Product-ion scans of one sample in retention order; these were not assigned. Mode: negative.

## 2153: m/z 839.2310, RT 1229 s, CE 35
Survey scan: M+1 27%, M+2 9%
576.133:100 739.268:98 435.498:94 723.263:85 665.054:84 666.467:55 732.198:44 486.241:36 749.890:36

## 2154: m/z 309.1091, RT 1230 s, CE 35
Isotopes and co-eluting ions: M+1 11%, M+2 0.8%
292.184:100 127.907:64 129.001:33

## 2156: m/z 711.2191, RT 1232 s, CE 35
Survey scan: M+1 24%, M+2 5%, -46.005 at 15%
666.235:100 665.559:42 693.234:26 694.261:16 519.982:11 493.202:10 635.633:10 557.564:9 578.371:8 601.793:6 592.040:5

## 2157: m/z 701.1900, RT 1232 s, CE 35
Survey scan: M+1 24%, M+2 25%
665.268:100 442.945:4 539.186:3

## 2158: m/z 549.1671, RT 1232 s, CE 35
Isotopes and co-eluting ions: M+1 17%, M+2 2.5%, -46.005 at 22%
503.295:100

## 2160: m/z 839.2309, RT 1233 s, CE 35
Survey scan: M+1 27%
486.203:100 821.632:86 765.580:85 497.111:78 724.444:71 484.290:59 421.951:48 665.482:37

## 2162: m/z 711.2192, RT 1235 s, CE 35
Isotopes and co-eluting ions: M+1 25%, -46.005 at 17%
666.250:100 665.073:34 648.143:15 601.264:12 486.046:9 578.272:8 590.921:8 530.202:8 622.292:7 363.418:6 374.130:6 675.995:6 691.351:6 694.107:4 667.121:4

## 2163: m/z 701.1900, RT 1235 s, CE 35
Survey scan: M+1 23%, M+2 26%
665.292:100

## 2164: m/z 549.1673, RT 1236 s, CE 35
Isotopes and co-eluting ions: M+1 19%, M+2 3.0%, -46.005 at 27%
503.296:100

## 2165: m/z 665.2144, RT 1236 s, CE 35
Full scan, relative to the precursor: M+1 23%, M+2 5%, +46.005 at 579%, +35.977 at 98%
383.288:100 341.068:41 485.266:40 442.978:22 597.822:6 323.223:6 221.011:3 503.154:3 305.155:3

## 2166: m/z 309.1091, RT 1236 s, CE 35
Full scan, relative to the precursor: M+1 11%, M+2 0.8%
292.127:100 127.948:82 129.003:43 291.163:6 180.147:3

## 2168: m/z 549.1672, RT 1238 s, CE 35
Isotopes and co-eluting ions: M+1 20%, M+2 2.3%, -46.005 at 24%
503.279:100 530.894:9

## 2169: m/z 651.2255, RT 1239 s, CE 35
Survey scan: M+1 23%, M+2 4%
309.227:100 291.187:15

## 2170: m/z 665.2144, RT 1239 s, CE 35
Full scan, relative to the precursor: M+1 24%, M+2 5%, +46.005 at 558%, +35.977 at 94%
383.207:100 340.939:40 485.274:25 442.906:24 323.072:7 221.155:4

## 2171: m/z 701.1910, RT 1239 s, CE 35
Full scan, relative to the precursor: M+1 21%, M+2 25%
665.268:100 503.069:3

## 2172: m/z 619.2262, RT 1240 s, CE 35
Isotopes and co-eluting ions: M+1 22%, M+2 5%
309.221:100 291.176:14 503.353:3

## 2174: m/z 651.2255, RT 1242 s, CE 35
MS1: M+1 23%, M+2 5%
309.185:100 291.253:8

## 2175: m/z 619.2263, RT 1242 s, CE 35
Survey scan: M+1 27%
309.150:100 291.346:21 599.037:11 446.520:11

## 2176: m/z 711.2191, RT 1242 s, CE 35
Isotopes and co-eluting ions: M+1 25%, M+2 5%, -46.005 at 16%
666.470:100 667.382:97 654.795:43 448.151:42 331.038:32 615.335:23 695.339:22 371.045:22 590.063:13 521.282:8 577.903:7 676.838:6

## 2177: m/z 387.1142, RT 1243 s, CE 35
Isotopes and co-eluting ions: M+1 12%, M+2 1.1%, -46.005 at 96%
342.113:100 341.372:16

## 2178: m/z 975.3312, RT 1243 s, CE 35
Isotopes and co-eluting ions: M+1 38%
665.367:100 309.281:85 291.358:18 957.459:14 586.219:11 794.249:9 633.281:8

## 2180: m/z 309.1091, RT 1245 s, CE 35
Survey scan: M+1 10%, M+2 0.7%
127.943:100 291.124:93

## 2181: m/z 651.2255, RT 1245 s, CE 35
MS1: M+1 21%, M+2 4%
309.144:100 291.121:13

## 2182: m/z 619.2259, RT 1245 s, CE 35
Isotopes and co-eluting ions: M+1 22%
309.215:100 291.193:10

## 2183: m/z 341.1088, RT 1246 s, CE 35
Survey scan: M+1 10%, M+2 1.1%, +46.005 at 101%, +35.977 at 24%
178.895:100 179.964:82 227.155:25 143.050:24 143.883:22 161.012:22 131.878:13 112.968:10 298.182:10 101.025:9 119.986:8 119.040:8 114.009:7 162.021:7 253.125:6 221.902:3

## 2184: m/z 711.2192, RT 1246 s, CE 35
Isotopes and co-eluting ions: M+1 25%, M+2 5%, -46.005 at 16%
666.374:100 667.291:81 539.379:40 494.815:34 675.189:29 401.175:27 669.523:27 677.407:27 695.415:19 425.231:19 522.886:18 591.611:11 403.024:8 379.731:7

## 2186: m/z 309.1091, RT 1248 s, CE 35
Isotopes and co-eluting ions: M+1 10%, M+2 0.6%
128.006:100 291.126:88 179.989:4

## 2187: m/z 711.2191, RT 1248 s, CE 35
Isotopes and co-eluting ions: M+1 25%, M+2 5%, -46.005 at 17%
665.367:100 613.254:5

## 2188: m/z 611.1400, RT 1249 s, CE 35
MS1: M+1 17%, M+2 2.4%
344.160:100 460.224:93 476.230:33 346.205:26 362.217:10 328.254:10 555.544:9 210.976:5 192.896:5 593.100:4 566.401:4 461.213:4 535.896:4 565.249:3 543.765:3

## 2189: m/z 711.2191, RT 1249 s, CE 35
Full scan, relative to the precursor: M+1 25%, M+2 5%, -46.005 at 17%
667.341:100 623.362:24 695.979:16 695.069:15 392.193:14 493.256:12 582.166:10 606.433:8 615.373:8 569.842:7 491.126:7 666.105:6 471.205:6 402.938:5

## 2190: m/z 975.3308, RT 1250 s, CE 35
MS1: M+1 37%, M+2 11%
309.158:100 665.371:76 957.110:59 898.237:18 793.985:17 633.030:14 805.340:13 885.251:8 903.627:6 712.204:5 911.440:5 291.338:4 383.459:4 794.633:4

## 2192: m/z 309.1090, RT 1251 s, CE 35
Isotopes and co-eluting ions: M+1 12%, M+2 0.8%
127.931:100 291.195:93 180.033:4

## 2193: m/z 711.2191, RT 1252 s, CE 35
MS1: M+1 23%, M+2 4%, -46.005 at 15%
665.279:100 693.134:5 627.737:4 690.525:3

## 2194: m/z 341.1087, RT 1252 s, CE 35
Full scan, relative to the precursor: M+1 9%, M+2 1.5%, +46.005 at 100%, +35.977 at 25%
179.000:100 142.989:22 112.983:20 160.998:17 118.986:14 130.903:6 148.899:6 100.880:6

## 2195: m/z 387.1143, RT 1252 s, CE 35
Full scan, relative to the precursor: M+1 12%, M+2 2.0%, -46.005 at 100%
341.166:100

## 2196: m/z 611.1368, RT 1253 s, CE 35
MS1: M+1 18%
460.218:100 344.142:98 346.264:40 328.151:13 476.029:7 323.088:6 211.026:4

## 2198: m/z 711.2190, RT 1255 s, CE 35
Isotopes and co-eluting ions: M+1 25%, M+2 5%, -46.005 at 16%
665.384:100 664.750:12 688.611:9 693.258:8 581.235:8 675.146:4 672.300:3 340.357:3

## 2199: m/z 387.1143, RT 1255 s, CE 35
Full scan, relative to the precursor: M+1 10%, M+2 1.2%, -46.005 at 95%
341.169:100

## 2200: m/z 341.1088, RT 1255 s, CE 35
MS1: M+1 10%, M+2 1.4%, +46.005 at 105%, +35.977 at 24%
179.005:100 143.072:18 113.027:15 161.064:12 130.847:6 149.032:3

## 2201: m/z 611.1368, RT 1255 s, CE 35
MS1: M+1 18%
460.255:100 344.145:94 346.157:43 328.165:10 210.986:6 476.049:5 442.004:4

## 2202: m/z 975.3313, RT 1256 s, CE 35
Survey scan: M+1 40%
309.097:100 665.332:37 957.215:31 410.185:12 931.548:12 383.440:10 291.054:9 484.196:7 912.467:3

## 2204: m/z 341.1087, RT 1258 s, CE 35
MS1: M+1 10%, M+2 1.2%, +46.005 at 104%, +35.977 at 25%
178.916:100 160.975:20 142.993:19 112.987:19 118.892:19 130.828:9 100.899:8 149.010:4

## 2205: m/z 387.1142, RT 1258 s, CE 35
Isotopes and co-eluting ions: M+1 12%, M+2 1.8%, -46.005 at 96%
341.205:100

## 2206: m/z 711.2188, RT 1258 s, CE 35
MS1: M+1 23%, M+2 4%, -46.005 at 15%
666.303:100 694.316:20 363.036:17 510.162:11 565.129:11 693.707:10 485.186:10 550.150:9 540.687:9 665.202:8 392.198:7 583.426:6 676.121:6 674.914:6 358.338:3 582.536:3 666.966:3 320.961:3

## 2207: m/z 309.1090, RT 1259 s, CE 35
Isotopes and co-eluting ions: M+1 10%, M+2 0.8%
292.236:100 127.975:62 129.080:42 291.223:5

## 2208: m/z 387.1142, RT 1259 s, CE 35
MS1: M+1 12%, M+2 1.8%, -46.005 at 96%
342.211:100 341.256:13

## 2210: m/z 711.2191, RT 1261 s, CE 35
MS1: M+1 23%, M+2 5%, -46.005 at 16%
666.257:100 694.127:33 665.090:31 692.953:16 362.833:9 627.871:8 363.963:7 582.282:4 584.523:4 615.122:4 392.232:4 639.290:3

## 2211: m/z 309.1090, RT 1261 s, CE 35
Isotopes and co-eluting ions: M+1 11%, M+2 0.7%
292.250:100 127.975:93 128.931:43 291.257:13 181.107:6 274.092:4

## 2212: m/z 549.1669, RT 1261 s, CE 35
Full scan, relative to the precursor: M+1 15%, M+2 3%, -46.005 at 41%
503.329:100 531.076:4

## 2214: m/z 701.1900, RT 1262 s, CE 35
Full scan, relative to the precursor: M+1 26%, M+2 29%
665.238:100 539.231:4 443.174:4

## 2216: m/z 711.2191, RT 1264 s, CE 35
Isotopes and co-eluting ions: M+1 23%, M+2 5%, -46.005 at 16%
666.270:100 665.166:46 393.437:26 358.195:11 363.252:8 510.568:8 585.076:7 683.796:7 573.268:7 529.384:7 668.666:6 430.377:5 518.272:4 694.702:4 512.313:3 612.453:3 622.888:3 367.201:3

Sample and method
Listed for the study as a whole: food metagenome, blank sample
Mass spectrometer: LTQ-FT (Thermo Fisher Scientific)
Sample: organism: food metagenome; food: Tofu
Study: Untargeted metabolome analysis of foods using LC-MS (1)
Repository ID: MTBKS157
